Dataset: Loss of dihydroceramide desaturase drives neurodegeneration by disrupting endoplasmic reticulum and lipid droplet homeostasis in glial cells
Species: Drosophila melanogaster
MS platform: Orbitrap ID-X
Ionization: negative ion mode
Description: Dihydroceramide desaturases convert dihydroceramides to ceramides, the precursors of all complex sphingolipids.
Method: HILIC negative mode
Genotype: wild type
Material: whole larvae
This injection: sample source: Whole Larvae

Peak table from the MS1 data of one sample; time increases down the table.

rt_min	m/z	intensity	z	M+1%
13.07	94.013	1.4e4	-	-
13.08	91.022	1.3e5	-	-
13.08	118.051	1.3e4	-	-
13.09	91.022	1.2e5	-	-
13.09	99.020	6.9e4	-	-
13.11	159.031	1.5e4	-	-
13.12	112.052	4.0e4	-	-
13.12	87.009	1.3e4	-	-
13.13	178.051	8.8e4	-	-
13.13	83.025	5.5e4	-	-
13.16	156.946	2.0e5	-	-
13.16	91.030	4.4e4	-	-
13.17	135.045	4.4e4	-	-
13.17	112.052	4.2e4	-	-
13.18	94.993	2.1e4	-	-
13.19	91.022	1.3e5	-	-
13.19	119.025	3.2e4	-	-
13.19	121.041	2.4e4	-	-
13.20	156.946	2.0e5	-	-
13.21	135.045	4.1e4	-	-
13.21	196.939	3.8e4	-	-
13.22	91.030	4.4e4	-	-
13.25	93.002	3.5e4	-	-
13.28	82.030	2.6e4	-	-
13.30	91.022	1.3e5	-	-
13.30	135.045	4.1e4	-	-
13.30	113.036	2.4e4	-	-
13.31	94.981	1.7e5	-	-
13.31	178.051	9.0e4	-	-
13.31	91.030	4.5e4	-	-
13.31	196.939	3.8e4	-	-
13.31	94.993	2.4e4	-	-
13.33	93.001	4.0e4	-	-
13.37	112.052	4.3e4	-	-
13.37	135.045	4.1e4	-	-
13.37	113.036	2.5e4	-	-
13.37	116.072	2.4e4	-	-
13.38	99.020	6.5e4	-	-
13.40	89.025	5.7e4	-	-
13.41	92.025	2.0e4	-	-
13.42	135.045	4.0e4	-	-
13.42	141.021	4.0e4	-	-
13.42	196.939	3.9e4	-	-
13.44	82.030	2.4e4	-	-
13.45	121.041	2.2e4	-	-
13.48	88.041	8.3e4	-	-
13.48	91.030	4.3e4	-	-
13.49	82.030	2.7e4	-	-
13.50	94.981	1.7e5	-	-
13.51	156.946	2.0e5	-	-
13.51	119.025	2.7e4	-	-
13.52	128.035	9.7e4	-	-
13.52	135.045	4.1e4	-	-
13.53	94.993	2.8e4	-	-
13.54	112.052	4.4e4	-	-
13.54	113.036	2.6e4	-	-
13.54	114.020	1.4e4	-	-
13.55	178.051	8.9e4	-	-
13.55	196.939	3.9e4	-	-
13.55	92.025	2.0e4	-	-
13.56	87.009	1.4e4	-	-
13.58	134.047	1.9e4	-	-
13.58	86.975	1.2e4	-	-
13.59	90.010	2.8e4	-	-
13.60	94.981	1.7e5	-	-
13.61	196.939	3.8e4	-	-
13.61	119.025	2.9e4	-	-
13.61	82.030	2.6e4	-	-
13.63	88.040	8.9e4	-	-
13.64	113.036	2.7e4	-	-
13.65	118.051	1.2e4	-	-
13.66	178.051	8.6e4	-	-
13.66	114.056	4.7e4	-	-
13.66	91.030	4.4e4	-	-
13.66	135.045	4.2e4	-	-
13.66	157.052	1.8e4	-	-
13.67	91.022	1.4e5	-	-
13.67	96.960	1.4e4	-	-
13.69	119.025	2.5e4	-	-
13.70	113.036	2.6e4	-	-
13.70	121.041	2.0e4	-	-
13.71	119.025	2.7e4	-	-
13.72	90.971	1.2e4	-	-
13.73	82.030	2.7e4	-	-
13.75	94.981	1.6e5	-	-
13.77	112.052	3.6e4	-	-
13.78	178.051	8.2e4	-	-
13.78	113.036	2.7e4	-	-
13.79	94.981	1.7e5	-	-
13.79	119.025	2.8e4	-	-
13.79	82.030	2.6e4	-	-
13.81	119.025	2.7e4	-	-
13.82	91.022	1.3e5	-	-
13.82	112.052	4.2e4	-	-
13.82	196.939	3.7e4	-	-
13.83	74.025	4.0e4	1	3
13.83	82.030	2.5e4	-	-
13.83	92.025	2.0e4	1	4
13.85	123.902	1.7e4	-	-
13.86	91.022	1.3e5	-	-
13.86	178.051	8.7e4	-	-
13.86	116.072	2.2e4	-	-
13.86	159.031	1.4e4	-	-
13.87	94.993	3.7e4	-	-
13.87	121.041	2.2e4	-	-
13.90	90.971	1.3e4	-	-
13.91	90.010	2.4e4	-	-
13.94	91.030	4.3e4	-	-
13.94	112.052	4.2e4	-	-
13.94	119.025	2.6e4	-	-
13.95	94.981	1.7e5	-	-
13.95	91.022	1.3e5	-	-
13.95	114.056	4.5e4	-	-
13.95	113.036	2.6e4	-	-
13.97	112.986	2.0e4	-	-
13.98	74.025	3.9e4	-	-
13.98	196.939	3.9e4	-	-
13.98	95.025	1.3e4	1	6
13.99	135.045	4.3e4	-	-
13.99	119.025	2.5e4	-	-
14.01	94.981	1.5e5	-	-
14.01	91.022	1.3e5	-	-
14.01	91.030	3.9e4	-	-
14.05	135.045	4.2e4	-	-
14.05	116.072	2.1e4	-	-
14.05	87.009	1.6e4	-	-
14.06	90.971	1.6e4	-	-
14.07	91.030	4.1e4	-	-
14.07	196.939	3.6e4	-	-
14.09	178.051	8.8e4	1	5
14.09	135.045	4.5e4	-	-
14.09	121.041	2.1e4	-	-
14.10	113.036	2.7e4	-	-
14.10	116.072	2.1e4	-	-
14.10	157.052	1.4e4	-	-
14.10	116.035	1.3e4	-	-
14.11	141.021	2.0e4	-	-
14.13	91.022	1.4e5	-	-
14.13	87.009	1.6e4	-	-
14.15	94.993	5.4e4	-	-
14.15	141.021	1.9e4	-	-
14.16	94.981	1.7e5	-	-
14.16	91.030	4.4e4	-	-
14.16	118.051	1.2e4	-	-
14.17	112.052	4.4e4	-	-
14.17	196.939	3.3e4	-	-
14.17	90.971	1.6e4	-	-
14.17	157.052	1.3e4	-	-
14.18	128.035	9.7e4	-	-
14.19	88.040	9.8e4	-	-
14.19	135.045	4.3e4	-	-
14.22	103.040	4.6e4	-	-
14.22	114.020	1.3e4	-	-
14.23	178.051	9.2e4	-	-
14.24	91.022	1.3e5	-	-
14.24	103.040	3.7e4	-	-
14.24	124.040	1.6e4	-	-
14.25	82.030	2.6e4	-	-
14.28	113.036	2.7e4	-	-
14.29	88.041	9.3e4	1	4
14.29	91.030	3.9e4	-	-
14.29	119.025	2.7e4	-	-
14.29	116.072	2.0e4	-	-
14.30	178.051	8.3e4	-	-
14.30	99.020	6.6e4	-	-
14.30	196.939	3.2e4	-	-
14.30	121.041	2.3e4	-	-
14.31	94.981	1.7e5	-	-
14.31	113.036	2.7e4	-	-
14.32	112.052	4.2e4	-	-
14.32	141.021	1.9e4	-	-
14.33	135.045	4.4e4	-	-
14.33	103.040	4.2e4	-	-
14.33	116.072	2.2e4	-	-
14.34	91.022	1.5e5	-	-
14.34	121.041	2.1e4	-	-
14.35	88.041	9.2e4	-	-
14.36	141.021	1.9e4	-	-
14.39	103.040	3.8e4	-	-
14.40	91.030	3.9e4	-	-
14.41	94.981	1.7e5	-	-
14.42	156.946	2.0e5	-	-
14.42	74.025	3.7e4	-	-
14.42	119.025	2.8e4	-	-
14.44	141.021	2.1e4	-	-
14.44	87.009	1.6e4	-	-
14.45	91.022	1.4e5	-	-
14.45	135.045	4.3e4	-	-
14.47	178.051	8.5e4	-	-
14.47	91.030	4.3e4	-	-
14.47	82.030	2.7e4	-	-
14.47	121.041	2.3e4	-	-
14.47	116.072	2.1e4	-	-
14.47	157.052	1.6e4	-	-
14.47	159.031	1.3e4	-	-
14.49	82.030	3.1e4	-	-
14.49	141.021	2.4e4	-	-
14.52	141.021	2.4e4	-	-
14.54	112.052	3.9e4	-	-
14.56	93.001	4.5e4	-	-
14.56	101.024	2.2e4	-	-
14.59	135.045	4.4e4	-	-
14.59	113.036	2.7e4	-	-
14.59	121.041	2.3e4	-	-
14.60	91.030	4.0e4	-	-
14.60	141.021	2.7e4	-	-
14.62	91.022	1.4e5	-	-
14.62	82.030	2.9e4	-	-
14.62	132.020	1.5e4	-	-
14.63	156.946	1.9e5	-	-
14.63	94.981	1.6e5	-	-
14.63	128.035	9.1e4	-	-
14.65	178.051	8.4e4	-	-
14.65	135.045	4.4e4	-	-
14.65	119.025	3.1e4	-	-
14.68	113.036	2.5e4	-	-
14.68	121.041	2.2e4	-	-
14.68	90.971	1.4e4	-	-
14.72	112.052	3.9e4	-	-
14.72	157.052	1.7e4	-	-
14.72	159.031	1.4e4	-	-
14.73	82.030	2.9e4	-	-
14.73	92.025	1.9e4	-	-
14.73	134.047	1.8e4	-	-
14.74	114.056	4.0e4	-	-
14.75	119.025	3.0e4	-	-
14.76	178.051	7.8e4	-	-
14.77	94.981	1.5e5	-	-
14.79	74.025	3.6e4	-	-
14.79	141.021	3.6e4	-	-
14.80	91.022	1.4e5	-	-
14.82	121.041	1.9e4	-	-
14.84	156.946	1.9e5	-	-
14.84	178.051	8.4e4	-	-
14.84	119.025	2.8e4	-	-
14.85	94.981	1.6e5	-	-
14.85	196.939	2.8e4	-	-
14.85	92.025	2.0e4	-	-
14.87	157.052	1.7e4	-	-
14.87	123.902	1.7e4	-	-
14.88	112.052	3.9e4	-	-
14.90	91.030	4.7e4	-	-
14.90	121.041	2.2e4	-	-
14.92	82.030	2.9e4	-	-
14.93	141.021	3.6e4	-	-
14.94	88.041	8.4e4	-	-
14.94	103.040	4.0e4	-	-
14.94	116.072	2.2e4	1	7
14.94	90.971	1.4e4	-	-
14.98	112.052	3.7e4	-	-
14.99	89.025	6.5e4	-	-
15.00	91.022	1.3e5	-	-
15.01	101.024	2.4e4	-	-
15.05	112.052	3.8e4	-	-
15.06	91.030	4.6e4	-	-
15.06	135.045	4.3e4	-	-
15.07	103.040	4.4e4	-	-
15.09	91.030	4.7e4	-	-
15.09	196.939	2.8e4	-	-
15.09	116.025	1.2e4	-	-
15.10	94.981	1.6e5	-	-
15.10	178.051	8.5e4	-	-
15.10	135.045	4.3e4	-	-
15.10	82.030	3.0e4	-	-
15.11	156.946	1.8e5	-	-
15.12	91.022	1.5e5	-	-
15.12	90.010	3.4e4	-	-
15.12	119.025	3.3e4	-	-
15.12	113.036	2.8e4	-	-
15.13	94.981	1.6e5	-	-
15.14	105.936	1.3e4	-	-
15.15	119.025	2.7e4	-	-
15.16	94.981	1.5e5	-	-
15.16	178.051	8.4e4	-	-
15.18	94.981	1.5e5	-	-
15.20	156.946	1.9e5	-	-
15.20	91.022	1.4e5	-	-
15.22	91.030	4.5e4	-	-
15.23	94.981	1.5e5	-	-
15.23	91.022	1.4e5	-	-
15.23	103.040	4.2e4	-	-
15.23	112.052	3.8e4	-	-
15.23	121.041	2.1e4	-	-
15.24	119.025	2.3e4	-	-
15.30	112.052	3.7e4	-	-
15.32	91.030	4.4e4	-	-
15.33	135.045	4.7e4	-	-
15.34	113.036	2.7e4	-	-
15.36	156.946	1.8e5	-	-
15.36	99.020	6.5e4	-	-
15.37	91.022	1.4e5	-	-
15.38	135.045	4.4e4	-	-
15.39	94.981	1.6e5	-	-
15.42	112.052	4.0e4	-	-
15.42	116.072	2.0e4	-	-
15.42	112.986	1.9e4	-	-
15.44	157.052	1.7e4	-	-
15.45	135.045	4.1e4	-	-
15.47	94.981	1.5e5	-	-
15.47	112.052	4.2e4	-	-
15.51	94.981	1.7e5	-	-
15.51	128.035	9.3e4	-	-
15.51	91.030	4.5e4	-	-
15.51	113.036	2.8e4	-	-
15.51	134.047	2.1e4	-	-
15.51	90.971	1.6e4	-	-
15.52	156.946	1.8e5	-	-
15.52	178.051	8.3e4	-	-
15.52	196.939	2.6e4	-	-
15.52	121.041	2.2e4	-	-
15.53	94.981	1.6e5	-	-
15.60	135.045	4.1e4	-	-
15.60	116.072	1.9e4	-	-
15.61	112.052	3.9e4	-	-
15.61	90.971	1.6e4	-	-
15.61	132.020	1.4e4	-	-
15.62	156.946	1.8e5	-	-
15.63	94.981	1.6e5	-	-
15.63	178.051	8.1e4	-	-
15.67	103.040	4.2e4	-	-
15.68	135.045	4.2e4	-	-
15.68	113.036	2.3e4	-	-
15.69	178.051	7.9e4	-	-
15.69	121.041	2.3e4	-	-
15.71	94.981	1.6e5	-	-
15.71	87.009	1.8e4	-	-
15.73	82.030	3.1e4	-	-
15.74	74.025	3.7e4	-	-
15.74	157.052	1.9e4	-	-
15.74	132.020	1.5e4	-	-
15.75	178.051	8.0e4	-	-
15.75	119.025	3.1e4	-	-
15.75	113.036	2.6e4	-	-
15.75	196.939	2.4e4	-	-
15.76	90.971	1.5e4	-	-
15.78	88.040	8.3e4	-	-
15.82	94.981	1.6e5	-	-
15.82	93.001	4.5e4	-	-
15.82	112.052	3.6e4	-	-
15.82	94.013	1.5e4	-	-
15.82	130.041	1.2e4	-	-
15.83	74.025	3.5e4	-	-
15.86	94.981	1.7e5	-	-
15.87	135.045	4.4e4	-	-
15.87	112.052	3.7e4	-	-
15.87	121.041	2.1e4	-	-
15.88	178.051	7.5e4	-	-
15.88	157.052	1.8e4	-	-
15.88	124.040	1.5e4	-	-
15.89	91.022	1.4e5	-	-
15.90	91.030	4.9e4	-	-
15.91	113.036	2.5e4	-	-
15.92	141.021	4.2e4	-	-
15.93	156.946	1.6e5	-	-
15.93	135.045	4.4e4	-	-
15.94	94.981	1.6e5	-	-
